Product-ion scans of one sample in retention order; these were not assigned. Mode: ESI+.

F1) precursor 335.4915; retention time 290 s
[128.982]=73
[197.084]=68
[231.170]=76
[241.086]=69
[246.928]=76
[255.101]=87
[277.169]=76
[279.143]=63
[280.234]=68
[308.834]=100
[308.893]=73
[317.218]=74
[324.201]=64
[333.164]=61

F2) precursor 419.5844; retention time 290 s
[155.097]=71
[167.037]=68
[171.223]=89
[204.060]=100
[226.936]=55
[246.001]=61
[254.942]=81
[279.123]=71
[294.106]=68
[299.260]=63
[335.226]=74
[362.165]=66
[400.230]=73
[417.141]=90

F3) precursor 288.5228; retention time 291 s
[86.975]=69
[103.880]=55
[121.066]=72
[146.104]=52
[147.031]=51
[164.946]=52
[178.027]=55
[207.949]=54
[251.987]=60
[258.138]=54
[271.180]=52
[273.212]=56
[275.024]=51
[286.286]=100

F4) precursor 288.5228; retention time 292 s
[78.979]=100
[106.097]=67
[140.107]=63
[166.013]=58
[174.088]=85
[186.943]=54
[223.048]=92
[227.125]=88
[257.799]=75
[268.272]=90
[269.257]=73
[273.251]=69
[280.774]=69
[286.290]=81

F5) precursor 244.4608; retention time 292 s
[146.051]=100
[158.988]=75
[161.024]=51
[171.025]=35
[176.107]=92

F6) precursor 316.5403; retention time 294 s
[94.983]=22
[161.130]=16
[214.218]=15
[215.028]=29
[225.067]=22
[248.230]=18
[250.249]=19
[264.228]=21
[279.196]=16
[280.261]=100
[281.264]=33
[296.198]=18
[297.212]=25
[298.270]=20

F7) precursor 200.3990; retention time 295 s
[81.102]=100
[157.075]=91
[158.004]=22
[158.963]=76
[159.971]=68
[183.111]=81
[194.001]=48

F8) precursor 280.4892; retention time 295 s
[129.097]=100
[143.018]=90
[171.997]=66
[194.995]=84
[211.108]=54
[224.936]=48
[245.196]=84
[247.238]=70
[263.200]=76
[265.169]=80
[277.212]=42
[278.206]=72

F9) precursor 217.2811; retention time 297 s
[83.018]=66
[93.081]=62
[119.141]=64
[123.033]=53
[123.115]=47
[154.941]=58
[155.107]=89
[172.044]=83
[203.952]=100
[206.254]=9
[215.256]=66

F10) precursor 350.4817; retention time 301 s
[107.009]=80
[142.122]=73
[197.229]=82
[207.134]=68
[212.944]=71
[220.075]=68
[225.106]=62
[237.139]=71
[244.188]=77
[284.973]=59
[293.022]=95
[307.667]=100
[313.202]=59
[331.187]=66

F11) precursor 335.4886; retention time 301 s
[121.099]=62
[131.005]=75
[203.069]=62
[240.993]=57
[246.113]=72
[251.236]=69
[266.957]=38
[276.202]=55
[279.099]=42
[287.352]=34
[299.184]=71
[316.163]=54
[333.167]=100
[333.221]=77

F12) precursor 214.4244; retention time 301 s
[95.049]=88
[125.869]=35
[126.048]=45
[130.998]=67
[163.113]=84
[172.971]=78
[173.134]=90
[175.100]=94
[183.089]=69
[184.092]=100
[195.926]=25
[203.094]=75

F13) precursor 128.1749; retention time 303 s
[80.910]=100
[112.997]=46

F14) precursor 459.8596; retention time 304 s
[135.008]=59
[143.008]=36
[174.027]=51
[213.037]=40
[230.245]=100
[283.785]=45
[308.016]=39
[311.907]=37
[361.158]=46
[366.166]=39
[374.959]=41
[394.080]=37
[395.250]=39
[457.187]=41

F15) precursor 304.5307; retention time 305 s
[129.068]=41
[170.087]=40
[187.787]=41
[205.104]=57
[205.939]=40
[219.146]=71
[225.252]=44
[244.993]=40
[245.084]=47
[251.242]=52
[268.264]=100
[278.150]=45
[286.288]=48
[287.200]=39

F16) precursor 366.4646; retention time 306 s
[165.984]=56
[170.079]=94
[179.143]=100
[267.868]=29
[305.236]=67
[317.994]=67
[319.180]=94
[325.168]=73
[348.247]=46
[349.273]=71
[351.197]=87
[364.189]=71
[364.409]=23

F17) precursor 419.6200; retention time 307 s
[141.987]=59
[147.074]=71
[192.980]=84
[205.121]=76
[226.211]=78
[268.125]=79
[275.135]=75
[297.034]=89
[307.105]=71
[354.078]=65
[361.139]=62
[399.275]=100
[401.230]=60
[402.877]=75

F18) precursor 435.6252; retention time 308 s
[147.968]=53
[215.039]=70
[233.112]=100
[238.246]=50
[279.898]=53
[367.126]=59
[387.685]=52
[390.133]=64
[390.680]=59
[411.141]=61
[420.239]=64
[427.069]=66
[433.121]=67
[433.250]=61

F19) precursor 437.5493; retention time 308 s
[123.115]=94
[162.002]=81
[204.176]=100
[246.884]=83
[260.923]=96
[263.074]=91
[279.232]=74
[318.001]=74
[347.987]=93
[353.254]=80
[353.913]=78
[375.182]=85
[378.918]=80
[381.303]=100

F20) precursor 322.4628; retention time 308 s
[97.088]=68
[109.066]=68
[136.011]=80
[140.036]=100
[167.912]=82
[232.020]=80
[233.924]=88
[249.011]=98
[255.078]=68
[259.171]=72
[280.227]=66
[282.961]=78
[305.208]=74
[305.246]=96

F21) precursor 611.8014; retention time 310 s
[120.079]=77
[157.087]=84
[221.150]=81
[232.114]=93
[233.082]=75
[286.984]=81
[291.192]=100
[349.161]=75
[428.109]=98
[462.862]=88
[476.712]=77
[483.027]=84
[531.095]=84
[543.342]=74

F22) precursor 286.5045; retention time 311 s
[116.062]=22
[117.098]=20
[134.886]=24
[135.006]=21
[175.970]=26
[205.192]=16
[226.112]=17
[226.145]=16
[244.934]=18
[245.003]=28
[257.049]=24
[268.261]=100
[269.265]=23
[284.295]=25

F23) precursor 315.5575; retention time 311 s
[95.083]=73
[105.034]=51
[135.082]=100
[137.099]=66
[202.992]=57
[225.186]=60
[229.002]=55
[229.153]=54
[239.030]=54
[247.964]=78
[254.250]=52
[255.253]=55
[301.093]=60
[303.379]=66

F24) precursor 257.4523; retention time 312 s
[96.068]=100
[127.967]=48
[129.034]=87
[164.078]=57
[205.098]=75
[210.997]=41
[224.053]=52
[246.997]=59
[248.105]=70
[251.094]=84
[255.148]=70
[255.752]=79

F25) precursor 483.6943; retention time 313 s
[214.914]=42
[254.948]=47
[261.949]=42
[278.159]=48
[289.931]=43
[320.140]=57
[338.899]=49
[381.179]=54
[389.944]=43
[431.074]=49
[436.743]=47
[449.790]=43
[467.225]=47
[481.254]=100

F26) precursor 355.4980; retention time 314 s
[107.085]=63
[125.029]=69
[135.006]=48
[156.985]=54
[219.108]=100
[220.857]=84
[220.934]=58
[253.929]=60
[264.010]=79
[298.957]=64
[313.297]=76
[321.708]=67
[340.278]=51
[353.292]=63

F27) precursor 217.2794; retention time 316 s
[124.086]=62
[131.003]=100
[135.928]=94
[143.070]=84
[178.021]=48
[185.100]=96

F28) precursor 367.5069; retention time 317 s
[132.840]=68
[138.014]=93
[139.079]=63
[203.074]=70
[234.118]=65
[261.218]=86
[287.095]=61
[301.206]=53
[307.848]=54
[309.067]=86
[365.133]=60
[365.228]=100
[365.283]=74
[365.731]=54

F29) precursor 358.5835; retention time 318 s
[128.109]=78
[135.004]=98
[182.105]=100
[184.070]=84
[189.900]=88
[194.883]=76
[207.097]=84
[226.211]=84
[261.041]=80
[285.967]=71
[302.960]=69
[305.753]=71
[331.172]=78
[339.998]=92

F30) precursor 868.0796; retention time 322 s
[135.004]=6
[195.108]=6
[265.166]=8
[284.959]=6
[393.307]=5
[394.314]=6
[408.929]=6
[451.272]=8
[453.167]=100
[454.171]=15
[455.171]=26
[730.420]=6
[742.080]=5
[794.738]=6

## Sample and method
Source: Homo sapiens
Acquired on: maXis
Study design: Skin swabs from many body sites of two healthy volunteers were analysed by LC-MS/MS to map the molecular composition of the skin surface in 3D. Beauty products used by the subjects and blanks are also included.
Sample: extract: ethanol-water (1:1); method: electrospray ionization (positive), C18 reverse phase, maXis Impact; material: skin swab; clinical group: healthy
Study: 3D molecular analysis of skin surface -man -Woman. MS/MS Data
